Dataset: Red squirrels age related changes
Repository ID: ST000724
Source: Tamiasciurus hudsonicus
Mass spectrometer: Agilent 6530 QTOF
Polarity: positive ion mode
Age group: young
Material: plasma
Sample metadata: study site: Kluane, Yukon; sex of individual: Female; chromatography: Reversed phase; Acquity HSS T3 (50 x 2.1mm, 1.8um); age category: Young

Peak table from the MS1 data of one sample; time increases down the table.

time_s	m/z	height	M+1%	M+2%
22	126.974	3.2e3	13	-
29	143.959	2.4e3	-	-
31	146.165	1.3e4	-	-
31	116.071	8.2e3	-	-
31	130.086	6.1e3	-	-
31	203.222	4.9e3	-	-
31	115.087	4.6e3	-	-
32	204.958	2.8e3	-	-
32	64.016	2.7e3	-	-
32	177.061	5.7e3	-	-
32	155.079	4.3e3	-	-
32	272.944	4.3e3	-	-
32	169.094	4.1e3	-	-
32	288.919	2.9e3	-	-
32	156.078	2.3e3	-	-
33	327.052	5.3e3	-	-
33	313.036	4.6e3	-	-
33	676.861	3.7e3	-	-
33	608.877	3.3e3	-	-
33	516.998	3.1e3	-	-
33	531.016	2.6e3	-	-
33	804.846	1.4e4	-	-
33	872.835	1.3e4	-	-
33	446.888	1.3e4	-	-
33	940.822	1.2e4	-	-
33	378.901	1.0e4	-	-
33	668.869	9.0e3	-	-
33	514.877	6.0e3	-	-
33	744.846	5.8e3	-	-
33	174.937	5.6e3	-	-
33	812.835	5.3e3	-	-
33	106.950	5.1e3	-	-
33	650.853	4.7e3	-	-
33	710.848	4.4e3	-	-
33	880.823	4.2e3	-	-
33	948.807	3.9e3	-	-
33	669.370	2.3e3	-	-
34	300.895	6.9e3	-	-
34	164.920	6.8e3	-	-
34	310.913	3.9e3	-	-
34	422.883	8.8e3	-	-
34	284.911	6.0e3	-	-
35	400.827	9.5e3	-	-
35	342.869	9.2e3	-	-
35	402.824	8.5e3	-	-
35	274.881	6.1e3	-	-
35	200.042	5.9e3	-	-
35	344.865	5.6e3	-	-
35	468.814	5.1e3	-	-
35	148.935	5.1e3	-	-
35	276.880	4.2e3	-	-
35	526.772	3.7e3	-	-
35	598.753	2.6e3	-	-
35	392.795	7.6e3	-	-
35	460.783	5.5e3	-	-
35	390.799	5.3e3	-	-
35	334.838	4.4e3	-	-
35	518.741	4.2e3	-	-
35	394.793	3.9e3	-	-
35	576.701	3.6e3	-	-
35	183.111	3.4e3	-	-
36	264.852	8.0e3	-	-
36	266.850	7.8e3	-	-
36	197.102	7.8e3	-	-
36	450.755	4.7e3	-	-
36	332.842	4.2e3	-	-
36	322.811	4.2e3	-	-
36	508.712	4.0e3	-	-
36	452.751	3.8e3	-	-
36	568.669	3.6e3	-	-
36	448.756	3.1e3	-	-
36	268.847	3.0e3	-	-
36	326.806	2.7e3	-	-
36	189.159	2.5e3	-	-
36	382.767	5.7e3	-	-
36	324.809	5.5e3	-	-
36	440.726	5.2e3	-	-
36	442.723	4.1e3	-	-
36	510.710	3.9e3	-	-
36	384.765	3.8e3	-	-
36	438.730	3.7e3	-	-
37	782.438	6.1e3	-	-
37	221.021	5.0e3	-	-
37	780.443	4.8e3	-	-
37	846.582	4.4e3	-	-
37	844.587	4.4e3	-	-
37	784.436	4.2e3	-	-
37	670.706	3.9e3	-	-
37	848.580	3.3e3	-	-
37	902.546	3.1e3	-	-
37	604.563	3.1e3	-	-
37	778.443	3.0e3	-	-
37	788.625	2.9e3	-	-
38	498.823	3.6e3	-	-
38	273.099	9.5e3	-	-
38	83.003	7.9e3	-	-
38	220.044	7.9e3	-	-
38	184.071	6.8e3	-	-
38	316.091	3.6e3	-	-
38	280.172	3.4e3	-	-
38	322.945	2.7e3	-	-
39	241.080	9.1e3	-	-
39	168.041	5.4e3	-	-
39	114.046	4.6e3	-	-
39	127.019	3.9e3	-	-
39	163.038	2.9e3	-	-
39	325.090	2.8e3	-	-
39	145.028	6.3e3	-	-
39	150.054	3.9e3	-	-
40	320.207	1.4e4	-	-
40	90.036	1.0e4	-	-
40	176.019	5.5e3	-	-
40	85.010	3.8e3	-	-
40	129.044	3.4e3	-	-
40	217.047	9.8e3	-	-
40	191.079	6.7e3	-	-
40	213.063	3.3e3	-	-
41	425.165	4.3e3	-	-
41	226.083	2.8e3	-	-
41	423.045	2.6e3	-	-
42	134.074	4.2e3	-	-
42	277.961	3.6e3	-	-
42	301.104	3.3e3	-	-
42	378.921	2.7e3	-	-
42	330.052	2.4e3	-	-
43	191.028	6.2e3	-	-
43	178.115	4.8e3	-	-
43	76.033	3.6e3	-	-
43	270.931	3.1e3	-	-
43	235.161	2.4e3	-	-
43	212.968	4.0e3	-	-
44	198.857	4.0e3	-	-
44	136.043	2.7e3	-	-
44	82.941	4.7e3	-	-
45	156.068	3.2e3	-	-
45	236.993	8.2e3	-	-
45	267.055	2.3e3	-	-
46	143.027	2.3e3	-	-
47	125.984	2.4e3	-	-
48	173.040	4.4e3	-	-
48	236.146	6.1e3	17	-
48	323.001	3.2e3	-	-
49	160.132	1.1e4	-	-
49	125.987	2.8e3	-	-
51	219.022	4.7e3	-	-
51	308.102	4.2e3	-	-
52	164.920	6.1e3	-	-
52	175.116	3.0e3	-	-
52	191.102	2.3e3	-	-
53	162.055	5.7e3	16	-
53	219.097	4.5e3	-	-
53	155.041	4.2e3	-	-
53	113.026	3.0e3	-	-
53	170.079	2.7e3	-	-
53	254.124	4.7e3	-	-
54	142.939	8.3e3	-	-
54	174.037	3.6e3	-	-
54	217.066	2.4e3	-	-
54	115.050	2.3e3	-	-
55	190.995	4.4e3	-	-
55	76.040	3.3e3	-	-
56	84.045	8.4e3	-	-
56	189.124	3.5e3	-	-
56	267.060	7.4e3	16	-
56	74.024	4.2e3	-	-
56	269.078	2.3e3	-	-
57	155.079	4.7e3	-	-
57	245.077	4.4e3	27	-
57	112.051	2.4e3	-	-
58	173.042	1.5e4	-	-
58	84.081	1.4e4	7	-
58	176.100	2.7e3	-	-
58	144.102	2.3e3	-	-
58	113.030	3.8e3	-	-
58	154.048	2.8e3	-	-
59	205.033	1.2e4	-	-
59	166.061	5.2e3	-	-
59	110.013	5.1e3	-	-
59	158.117	5.0e3	-	-
59	123.045	3.6e3	-	-
59	124.040	2.4e3	-	-
59	172.041	1.2e4	-	-
59	63.045	3.4e3	-	-
59	262.129	3.1e3	-	-
59	102.056	3.0e3	-	-
59	156.073	2.8e3	-	-
60	233.983	8.1e3	-	-
60	91.040	5.7e3	-	-
60	56.051	4.3e3	-	-
60	185.986	2.7e3	-	-
60	175.116	2.5e3	-	-
60	175.003	9.2e3	-	-
62	233.011	6.7e3	-	-
62	282.120	3.2e3	-	-
62	116.107	7.0e3	-	-
62	157.043	2.5e3	-	-
63	147.117	5.9e3	-	-
63	236.999	2.3e3	-	-
63	318.121	8.3e3	-	-
63	58.066	3.4e3	-	-
